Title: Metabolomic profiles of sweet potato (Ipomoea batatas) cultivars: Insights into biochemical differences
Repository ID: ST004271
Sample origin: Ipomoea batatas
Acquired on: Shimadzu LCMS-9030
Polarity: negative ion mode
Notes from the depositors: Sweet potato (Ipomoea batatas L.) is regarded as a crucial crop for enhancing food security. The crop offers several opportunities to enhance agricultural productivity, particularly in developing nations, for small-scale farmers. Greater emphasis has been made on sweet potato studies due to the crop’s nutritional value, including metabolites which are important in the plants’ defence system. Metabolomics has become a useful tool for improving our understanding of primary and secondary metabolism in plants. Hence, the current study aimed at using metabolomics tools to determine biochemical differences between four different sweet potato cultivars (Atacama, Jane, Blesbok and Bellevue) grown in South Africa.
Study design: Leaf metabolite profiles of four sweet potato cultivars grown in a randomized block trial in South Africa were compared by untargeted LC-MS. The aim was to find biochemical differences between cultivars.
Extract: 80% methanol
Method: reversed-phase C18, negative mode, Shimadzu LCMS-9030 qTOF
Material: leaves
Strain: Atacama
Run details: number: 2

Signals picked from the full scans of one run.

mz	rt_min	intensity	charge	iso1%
583.0915	7.11	9.9e2	-	-
987.5202	7.11	1.9e3	1	54
585.2064	7.11	1.4e3	-	-
483.6512	7.11	1.2e3	-	-
853.4702	7.11	1.0e3	-	-
555.1901	7.12	2.5e3	-	-
582.1278	7.12	1.4e3	-	-
651.2889	7.12	1.3e3	-	-
481.8018	7.12	1.1e3	-	-
602.1652	7.12	1.0e3	-	-
481.1374	7.12	9.9e2	-	-
552.2648	7.12	1.8e3	-	-
967.5535	7.12	1.5e3	-	-
555.2114	7.13	1.9e3	-	-
433.3464	7.13	1.8e3	-	-
651.2889	7.13	1.3e3	-	-
583.0003	7.13	1.1e3	-	-
683.2283	7.13	9.8e2	-	-
581.8084	7.13	1.4e3	-	-
583.0561	7.13	9.8e2	-	-
582.9125	7.13	9.8e2	-	-
527.3009	7.14	2.1e3	1	36
817.5125	7.14	1.4e3	-	-
579.2370	7.14	1.1e3	-	-
582.9412	7.14	1.1e3	-	-
255.1722	7.14	1.1e3	-	-
581.8990	7.14	1.3e3	-	-
639.2634	7.15	1.7e3	-	-
483.8116	7.15	1.2e3	-	-
717.2768	7.15	1.3e3	-	-
681.2288	7.15	1.2e3	-	-
481.8690	7.16	1.8e3	-	-
555.1765	7.16	1.4e3	-	-
701.2590	7.16	1.4e3	-	-
665.2934	7.16	9.8e2	-	-
621.2380	7.16	1.4e3	-	-
603.2310	7.16	1.1e3	-	-
112.9853	7.16	1.1e3	-	-
581.8498	7.16	1.6e3	-	-
619.2486	7.16	1.4e3	-	-
555.1391	7.17	1.3e3	-	-
553.3153	7.17	1.6e3	-	-
540.3319	7.17	1.6e3	-	-
477.2245	7.17	1.4e3	-	-
337.2059	7.18	1.8e3	-	-
483.2031	7.18	1.2e3	-	-
581.9596	7.18	1.1e3	-	-
411.2429	7.19	1.2e3	-	-
583.1282	7.19	1.1e3	-	-
498.1938	7.19	1.0e3	-	-
481.3952	7.19	9.8e2	-	-
615.2939	7.19	2.4e3	-	-
255.1722	7.19	1.2e3	-	-
379.1924	7.19	1.3e3	-	-
915.4837	7.19	1.1e3	-	-
581.8648	7.20	1.0e3	-	-
582.1493	7.20	3.2e3	-	-
379.1974	7.20	1.3e3	-	-
271.2292	7.21	1.1e3	-	-
567.2111	7.21	2.6e3	-	-
966.5876	7.21	2.0e3	1	69
583.1333	7.21	1.3e3	-	-
648.2331	7.21	1.0e3	-	-
582.8590	7.21	1.0e3	-	-
447.1692	7.21	3.3e3	-	-
953.5165	7.22	2.9e3	-	-
445.1305	7.22	1.4e3	-	-
583.1537	7.22	1.4e3	-	-
932.5377	7.22	1.1e3	-	-
584.1423	7.22	1.0e3	-	-
881.4973	7.22	3.0e3	1	46
581.1176	7.22	2.2e3	-	-
445.1614	7.23	1.3e3	-	-
856.4849	7.23	1.2e3	-	-
447.6201	7.23	3.8e3	-	-
449.2242	7.23	2.7e3	-	-
445.2993	7.23	2.2e3	-	-
449.7408	7.23	1.8e3	-	-
954.5205	7.23	1.6e3	-	-
857.4967	7.23	4.0e3	1	47
995.5653	7.23	2.5e3	1	63
931.5342	7.23	1.8e3	-	-
647.2313	7.23	1.7e3	-	-
446.8205	7.23	1.5e3	-	-
446.9780	7.23	1.3e3	-	-
879.4789	7.23	1.2e3	-	-
446.3142	7.23	1.2e3	-	-
450.5197	7.23	1.1e3	-	-
450.5648	7.23	1.1e3	-	-
949.4315	7.23	1.1e3	-	-
446.6763	7.23	1.1e3	-	-
929.5187	7.23	1.0e3	-	-
449.0556	7.24	2.8e3	-	-
583.1218	7.24	1.3e3	-	-
448.8872	7.24	2.6e3	-	-
855.4824	7.24	2.5e3	-	-
449.6309	7.24	2.3e3	-	-
445.8467	7.24	1.5e3	-	-
444.3256	7.24	1.4e3	-	-
449.7792	7.24	1.2e3	-	-
451.0539	7.24	1.0e3	2	74
448.6662	7.25	4.0e3	2	58
449.6620	7.25	3.2e3	-	-
448.8571	7.25	3.0e3	1	35
449.6909	7.25	2.2e3	-	-
450.0045	7.25	1.4e3	-	-
948.4252	7.25	1.4e3	-	-
449.8045	7.25	1.3e3	-	-
547.2434	7.25	1.3e3	-	-
450.1381	7.25	1.9e3	-	-
446.1026	7.25	1.4e3	-	-
576.1803	7.25	1.3e3	-	-
450.6171	7.25	1.3e3	-	-
450.2162	7.25	1.3e3	-	-
446.6336	7.25	1.1e3	3	80
448.6457	7.25	3.5e3	-	-
448.8230	7.25	3.4e3	1	40
448.9149	7.25	2.1e3	-	-
448.9916	7.25	2.0e3	-	-
446.5759	7.25	1.2e3	-	-
445.6837	7.25	1.2e3	-	-
546.2332	7.26	3.0e3	-	-
446.1971	7.26	1.9e3	-	-
449.5172	7.26	1.7e3	-	-
445.4012	7.26	1.3e3	-	-
445.4286	7.26	1.2e3	-	-
451.0217	7.26	9.9e2	2	87
448.5658	7.26	3.0e3	-	-
991.4144	7.26	1.7e3	1	57
590.1802	7.26	1.4e3	-	-
449.9350	7.26	1.0e3	-	-
444.5625	7.26	1.0e3	-	-
448.5406	7.27	3.1e3	1	45
479.2985	7.27	2.7e3	-	-
449.0218	7.27	2.3e3	-	-
451.2565	7.27	1.9e3	-	-
450.1032	7.27	1.7e3	-	-
448.9393	7.27	1.4e3	-	-
445.1665	7.27	1.2e3	-	-
450.6704	7.27	9.9e2	-	-
448.4878	7.27	1.5e3	-	-
990.4369	7.27	1.4e3	-	-
448.4673	7.27	1.3e3	-	-
446.8981	7.27	1.3e3	-	-
450.4699	7.27	1.0e3	-	-
963.3833	7.27	1.0e3	-	-
448.7174	7.27	3.5e3	-	-
449.1430	7.27	1.6e3	-	-
964.4137	7.27	1.4e3	-	-
894.4960	7.27	1.3e3	-	-
444.2643	7.27	1.3e3	-	-
445.3243	7.27	9.9e2	-	-
421.7446	7.28	1.6e3	-	-
581.1680	7.28	1.6e3	-	-
444.9796	7.28	9.9e2	-	-
612.0900	7.29	2.6e3	-	-
450.5005	7.29	1.2e3	-	-
449.3231	7.29	1.1e3	-	-
582.0794	7.29	3.3e3	1	43
421.6409	7.29	1.4e3	-	-
922.4104	7.29	1.0e3	1	78
531.1782	7.29	2.4e3	1	32
695.3223	7.29	2.0e3	1	46
564.1626	7.29	1.8e3	-	-
422.0527	7.29	1.5e3	-	-
953.4275	7.29	1.3e3	-	-
616.1684	7.29	1.1e3	-	-
581.1265	7.29	1.0e3	-	-
504.1597	7.30	3.0e3	-	-
550.1823	7.30	2.6e3	-	-
449.5664	7.30	2.1e3	2	88
444.2815	7.30	1.5e3	-	-
808.4015	7.30	1.4e3	1	69
444.2173	7.30	1.4e3	-	-
543.1370	7.30	1.3e3	-	-
449.7572	7.30	1.3e3	-	-
920.5050	7.30	1.2e3	-	-
585.0791	7.30	1.0e3	-	-
574.1158	7.30	3.0e3	-	-
421.3217	7.30	2.5e3	-	-
519.1679	7.30	2.3e3	-	-
421.9564	7.30	2.1e3	-	-
422.7326	7.30	1.9e3	1	44
425.2716	7.30	1.6e3	-	-
421.1823	7.30	1.5e3	-	-
421.7921	7.30	1.4e3	2	51
445.6503	7.30	1.3e3	-	-
450.5905	7.30	1.3e3	-	-
421.9015	7.30	1.2e3	-	-
423.0934	7.30	1.1e3	-	-
589.1823	7.31	2.9e3	-	-
978.4370	7.31	2.3e3	1	75
449.7154	7.31	2.2e3	-	-
422.7054	7.31	1.9e3	-	-
447.4662	7.31	1.9e3	-	-
653.3028	7.31	1.3e3	-	-
423.5714	7.31	1.2e3	-	-
986.4867	7.31	1.1e3	-	-
421.9794	7.31	1.0e3	-	-
450.4699	7.31	1.0e3	-	-
578.2210	7.31	1.0e3	-	-
919.5019	7.31	4.1e3	-	-
569.1566	7.31	3.3e3	-	-
449.5983	7.31	3.1e3	-	-
449.0891	7.31	2.5e3	-	-
253.2177	7.31	1.5e3	-	-
448.7937	7.31	3.8e3	-	-
448.1646	7.31	3.4e3	-	-
450.1712	7.31	1.3e3	-	-
446.9644	7.31	1.2e3	-	-
520.1647	7.31	1.1e3	-	-
378.1457	7.32	3.1e3	1	27
546.1793	7.32	2.5e3	-	-
985.4832	7.32	2.0e3	-	-
450.0355	7.32	1.5e3	-	-
448.9630	7.32	1.4e3	-	-
450.6439	7.32	1.2e3	-	-
422.7937	7.32	1.1e3	-	-
529.2350	7.32	2.9e3	1	29
952.4222	7.32	1.9e3	-	-
446.8065	7.32	1.3e3	-	-
918.4179	7.32	1.1e3	-	-
581.1221	7.32	1.1e3	-	-
447.9437	7.33	4.0e3	2	75
406.1462	7.33	1.7e3	-	-
422.4866	7.33	1.2e3	-	-
440.0570	7.33	1.0e3	-	-
447.6208	7.33	3.9e3	-	-
551.1789	7.33	1.6e3	-	-
570.1557	7.33	1.2e3	-	-
638.3662	7.33	3.0e3	-	-
445.1458	7.33	1.7e3	3	85
421.5394	7.33	1.4e3	-	-
575.1191	7.33	1.2e3	-	-
445.6025	7.33	1.0e3	-	-
449.9049	7.33	1.0e3	-	-
448.7656	7.34	4.1e3	-	-
542.1353	7.34	2.8e3	-	-
615.1663	7.34	2.6e3	-	-
548.1002	7.34	1.9e3	-	-
595.1838	7.34	1.7e3	1	35
421.5942	7.34	1.6e3	-	-
445.4620	7.34	1.4e3	-	-
586.0740	7.34	1.1e3	-	-
445.3748	7.34	1.0e3	-	-
592.1765	7.34	3.1e3	-	-
449.1194	7.34	2.8e3	-	-
422.8966	7.34	9.8e2	-	-
445.3451	7.35	1.7e3	-	-
968.6014	7.35	1.2e3	-	-
505.2109	7.35	3.9e3	1	36
959.4676	7.35	2.0e3	-	-
551.2165	7.35	1.6e3	-	-
639.3685	7.35	1.6e3	1	41
184.9815	7.35	1.5e3	-	-
422.6807	7.35	1.5e3	-	-
617.1664	7.35	1.4e3	-	-
438.0601	7.35	1.2e3	-	-
597.1802	7.35	1.0e3	-	-
445.1672	7.35	1.2e3	-	-
517.2461	7.36	1.9e3	-	-
447.0301	7.36	1.4e3	-	-
464.1520	7.36	2.0e3	-	-
584.2308	7.36	1.8e3	-	-
447.1110	7.37	2.9e3	-	-
883.5135	7.37	1.7e3	-	-
651.2157	7.37	1.4e3	-	-
153.8685	7.37	1.3e3	-	-
448.1422	7.37	3.3e3	-	-
446.9908	7.37	1.4e3	-	-
423.6265	7.37	1.1e3	-	-
587.1711	7.37	2.0e3	-	-
601.1869	7.37	1.8e3	1	43
589.1509	7.38	1.7e3	-	-
422.6327	7.38	1.6e3	-	-
422.8230	7.38	1.2e3	-	-
445.1535	7.38	1.1e3	-	-
421.6715	7.38	2.2e3	-	-
593.1809	7.38	1.2e3	-	-
584.0767	7.39	3.2e3	-	-
815.5009	7.39	1.8e3	-	-
422.6590	7.39	1.4e3	-	-
422.4607	7.39	1.3e3	-	-
280.1728	7.39	2.8e3	-	-
546.1024	7.39	2.1e3	-	-
421.8579	7.39	1.8e3	-	-
505.1621	7.39	1.0e3	-	-
421.9769	7.39	1.6e3	-	-
422.7610	7.39	1.5e3	1	31
184.9776	7.39	1.4e3	-	-
991.4062	7.39	1.2e3	-	-
942.5870	7.39	9.9e2	-	-
556.1310	7.39	9.9e2	-	-
503.2199	7.40	1.8e3	-	-
422.1772	7.40	1.2e3	-	-
422.9865	7.40	1.1e3	-	-
421.5657	7.40	2.1e3	-	-
422.6085	7.40	1.8e3	-	-
422.5630	7.40	1.6e3	-	-
421.9558	7.40	1.6e3	-	-
422.5887	7.40	1.3e3	-	-
590.1548	7.40	1.3e3	-	-
421.6406	7.40	1.2e3	-	-
421.7461	7.41	2.1e3	3	80
422.5355	7.41	1.7e3	-	-
421.5011	7.41	1.3e3	-	-
422.9535	7.41	1.1e3	-	-
280.1673	7.41	2.3e3	-	-
422.0534	7.41	1.6e3	-	-
625.2004	7.41	1.1e3	-	-
933.4564	7.41	1.0e3	1	74
447.9402	7.41	2.4e3	-	-
447.7764	7.41	2.4e3	-	-
447.1421	7.41	1.5e3	-	-
423.5992	7.41	1.2e3	-	-
422.5115	7.41	1.1e3	-	-
558.2159	7.41	1.0e3	-	-
422.1476	7.42	1.2e3	-	-
423.0194	7.42	1.1e3	-	-
905.4886	7.42	9.8e2	-	-
479.1955	7.42	2.3e3	-	-
447.1590	7.42	1.6e3	-	-
727.4147	7.42	1.6e3	1	41
421.7919	7.42	1.5e3	-	-
447.1109	7.42	1.2e3	-	-
461.2684	7.43	2.6e3	-	-
561.1555	7.43	1.4e3	-	-
541.1953	7.43	2.2e3	1	31
423.0479	7.43	1.4e3	-	-
923.4133	7.43	1.1e3	-	-
562.1645	7.44	2.4e3	-	-
575.1717	7.44	1.2e3	-	-
421.6251	7.44	1.2e3	-	-
447.1872	7.45	1.6e3	-	-
605.2420	7.45	3.4e3	-	-
421.8567	7.45	3.2e3	-	-
421.1662	7.45	1.8e3	-	-
873.4485	7.46	1.2e3	-	-
557.2127	7.46	3.2e3	-	-
145.9264	7.47	1.0e3	-	-
421.6885	7.47	1.3e3	-	-
606.2451	7.48	1.3e3	-	-
421.6218	7.48	1.6e3	-	-
855.4994	7.48	1.2e3	-	-
421.8796	7.48	1.1e3	-	-
447.6091	7.49	1.9e3	-	-
447.7639	7.49	1.4e3	-	-
421.7834	7.49	1.0e3	-	-
423.4037	7.50	1.2e3	-	-
837.4519	7.50	1.1e3	1	57
421.5631	7.50	1.9e3	-	-
423.9108	7.50	1.1e3	-	-
566.3476	7.51	2.3e3	-	-
421.8329	7.51	1.3e3	-	-
421.6157	7.51	1.6e3	-	-
421.7382	7.51	1.4e3	-	-
584.0881	7.51	1.4e3	-	-
423.6053	7.51	1.3e3	-	-
551.2080	7.51	1.1e3	-	-
447.8469	7.51	1.0e3	-	-
423.9596	7.51	1.0e3	-	-
653.3030	7.52	2.9e3	-	-
846.5010	7.52	2.8e3	-	-
425.5666	7.52	1.0e3	-	-
872.5138	7.52	3.0e3	1	29
424.5301	7.53	1.4e3	-	-
424.7802	7.53	1.3e3	-	-
565.1826	7.53	1.1e3	-	-
447.4062	7.53	1.1e3	-	-
421.6623	7.53	2.3e3	-	-
424.4789	7.53	1.5e3	3	83
654.3066	7.53	1.2e3	-	-
421.3843	7.53	2.0e3	-	-
577.1864	7.53	1.4e3	1	44
423.9983	7.53	1.1e3	3	64
426.2611	7.54	3.2e3	-	-
367.2651	7.54	2.3e3	1	40
563.1705	7.54	2.1e3	-	-
424.7003	7.54	1.8e3	-	-
424.6776	7.54	1.6e3	-	-
424.6514	7.54	1.6e3	-	-
354.2527	7.54	1.6e3	-	-
424.3827	7.54	1.1e3	-	-
448.6616	7.54	1.0e3	-	-
424.4086	7.54	9.9e2	-	-
424.9737	7.54	9.8e2	-	-
423.7375	7.54	2.2e3	-	-
586.0914	7.54	1.8e3	-	-
424.6279	7.54	1.8e3	-	-
423.6097	7.54	1.5e3	-	-
827.4231	7.54	1.2e3	-	-
481.2112	7.54	3.0e3	-	-
542.1522	7.54	2.6e3	-	-
423.6322	7.54	1.8e3	2	46
423.8076	7.54	1.2e3	3	66
424.7241	7.55	2.1e3	2	27
584.0939	7.55	2.1e3	-	-
423.5815	7.55	1.6e3	-	-
423.7629	7.55	1.5e3	-	-
548.1166	7.55	1.2e3	-	-
